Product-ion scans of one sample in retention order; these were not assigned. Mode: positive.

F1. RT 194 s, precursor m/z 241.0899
m/z        norm. int.
98.9754    26
131.0501   6
169.0754   28
170.0829   12
198.0792   24
199.0932   6
199.1391   6
226.0743   100
227.0772   10
235.8678   6

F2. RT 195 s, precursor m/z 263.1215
m/z        norm. int.
119.0589   17
133.0757   20
145.0050   13
145.0734   25
146.0783   13
201.1334   14
235.0989   15
247.0960   13
248.1058   100
249.1069   17

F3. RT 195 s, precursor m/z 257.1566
m/z        norm. int.
131.0603   89
132.0683   100
133.0737   15
145.0750   24
171.0910   18
183.0920   9
187.1237   45
199.1243   23
215.1550   8
239.1546   9

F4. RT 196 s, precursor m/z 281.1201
m/z        norm. int.
103.0520   49
107.0458   23
119.0604   18
121.0734   15
131.0500   23
133.0754   100
146.0826   23
147.0914   14
250.1153   14
279.1256   18

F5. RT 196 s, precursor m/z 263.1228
m/z        norm. int.
119.0549   32
131.0580   23
132.0691   34
133.0762   90
145.0776   47
217.1336   24
235.1059   38
247.0970   39
248.1051   100
249.1121   33

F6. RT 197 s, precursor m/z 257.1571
m/z        norm. int.
131.0603   85
132.0681   100
132.9596   9
133.0734   19
145.0764   24
170.0829   9
171.0924   12
172.0968   8
187.1245   33
199.1249   19

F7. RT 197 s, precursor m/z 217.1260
m/z        norm. int.
98.9752    20
114.9438   19
131.0594   18
131.9491   21
132.9583   100
133.0754   19
142.9546   16
150.9688   16
155.0729   16
200.0847   29

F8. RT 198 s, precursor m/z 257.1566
m/z        norm. int.
114.9498   34
131.0606   79
132.0664   100
132.9577   71
133.0742   36
171.0896   31
173.9600   27
183.0929   32
187.1246   39
199.1236   64

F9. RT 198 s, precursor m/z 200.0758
m/z        norm. int.
98.9736    100
129.0717   20
132.0653   47
153.0661   20
155.0569   27
158.9698   23
169.0826   20
182.0727   28
185.0962   20
198.0664   33

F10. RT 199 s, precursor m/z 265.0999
m/z        norm. int.
119.0574   36
135.0928   100
145.0767   25
147.0519   41
169.0748   26
208.0876   28
220.0932   24
247.1003   40
248.1100   72
263.1302   81

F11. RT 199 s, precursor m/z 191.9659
m/z        norm. int.
131.0587   42
132.0671   42
132.9552   21
133.0714   74
142.9572   17
145.0747   100
146.0777   28
147.1025   26
159.0915   33
190.1441   87

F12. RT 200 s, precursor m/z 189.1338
m/z        norm. int.
119.0601   6
131.0609   23
132.0692   100
133.0717   11
145.0766   15
146.0832   4

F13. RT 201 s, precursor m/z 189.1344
m/z        norm. int.
119.0599   6
131.0609   23
132.0691   100
133.0723   12
145.0768   20
146.0825   3

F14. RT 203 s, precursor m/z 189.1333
m/z        norm. int.
119.0599   7
131.0609   20
132.0689   100
133.0715   9
145.0766   13
146.0837   6

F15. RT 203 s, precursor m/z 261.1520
m/z        norm. int.
131.0601   12
132.0685   37
133.0735   6
145.0768   17
146.0823   4
159.0919   3
215.1561   43
216.1588   6
243.1510   100
244.1546   15

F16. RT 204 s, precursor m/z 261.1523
m/z        norm. int.
131.0608   13
132.0686   56
133.0739   8
145.0764   20
146.0831   4
172.1007   4
215.1558   46
216.1584   6
243.1509   100
244.1542   14

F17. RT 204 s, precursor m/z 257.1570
m/z        norm. int.
131.0611   71
132.0674   100
133.0734   18
145.0757   24
146.0791   11
171.0927   22
187.1236   22
199.1235   36
215.1557   11
243.1475   10

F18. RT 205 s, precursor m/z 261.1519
m/z        norm. int.
98.9735    17
131.0594   12
132.0679   84
133.0743   13
145.0757   36
159.0920   14
215.1555   57
216.1590   16
243.1502   100
244.1527   16

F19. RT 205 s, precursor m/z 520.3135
m/z        norm. int.
131.0713   24
133.0844   100
171.1005   15
177.1119   42
189.1228   15
254.0410   15
268.0221   15
303.0221   19
459.2684   16
503.3044   25

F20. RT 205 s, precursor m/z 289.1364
m/z        norm. int.
132.0663   20
133.0768   21
145.0758   100
157.0781   59
158.0830   22
159.0641   26
173.1074   21
186.1138   27
205.9999   23
247.0981   43

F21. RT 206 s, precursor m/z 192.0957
m/z        norm. int.
106.0631   15
107.0707   25
108.0805   29
133.0306   10
134.0594   57
149.0843   44
150.0919   100
160.0927   13
174.0893   17
190.1414   17

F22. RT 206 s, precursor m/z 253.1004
m/z        norm. int.
132.9568   4
184.0891   10
194.0720   8
195.0793   4
210.0917   3
211.0991   100
212.1007   18
234.1006   3
235.0974   22
236.1035   4

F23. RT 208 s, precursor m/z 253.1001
m/z        norm. int.
132.9604   7
184.0894   8
191.9793   6
194.0729   10
195.0745   6
210.0898   5
211.0985   100
212.0990   15
235.0975   29
236.1051   5

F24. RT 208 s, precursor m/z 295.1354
m/z        norm. int.
103.0567   34
107.0504   30
131.0482   16
147.0932   100
148.0960   14
149.0587   14
159.0903   32
160.1003   23
249.1328   22
293.1382   18

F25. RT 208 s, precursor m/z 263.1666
m/z        norm. int.
131.0596   33
132.0674   47
133.0763   100
145.0754   42
215.1539   37
227.1529   47
243.1486   41
243.1785   28
243.1899   27
245.1651   89

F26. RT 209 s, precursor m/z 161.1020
m/z        norm. int.
98.9765    13
103.0483   5
119.0573   24
131.0607   37
132.0670   100
132.0958   6
144.0078   6
145.0762   48
146.0827   15
157.0748   9

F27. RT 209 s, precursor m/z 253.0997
m/z        norm. int.
132.9594   24
150.9677   12
167.0604   11
173.9578   11
184.0840   12
194.0703   9
211.0977   100
212.0948   12
235.0977   22
236.0998   11

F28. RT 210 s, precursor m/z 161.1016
m/z        norm. int.
47.9802    8
61.9618    5
118.1498   6
119.0615   8
131.0609   53
132.0679   100
133.0760   12
145.0753   52
146.0815   26
154.0693   5

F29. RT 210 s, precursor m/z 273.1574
m/z        norm. int.
131.0618   20
132.9589   36
142.9582   29
146.0834   54
169.0738   30
173.9587   20
183.0956   20
213.0993   21
229.1728   43
257.1693   100

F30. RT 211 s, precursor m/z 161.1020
m/z        norm. int.
92.0435    8
100.0621   7
119.0605   21
124.0006   6
131.0599   38
132.0687   100
133.0694   21
145.0776   23
146.0827   20
159.0932   9

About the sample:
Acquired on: impact
Material: sea spray aerosol
Method: injection 10 uL
Extract: aerosol headspace collection
Dataset: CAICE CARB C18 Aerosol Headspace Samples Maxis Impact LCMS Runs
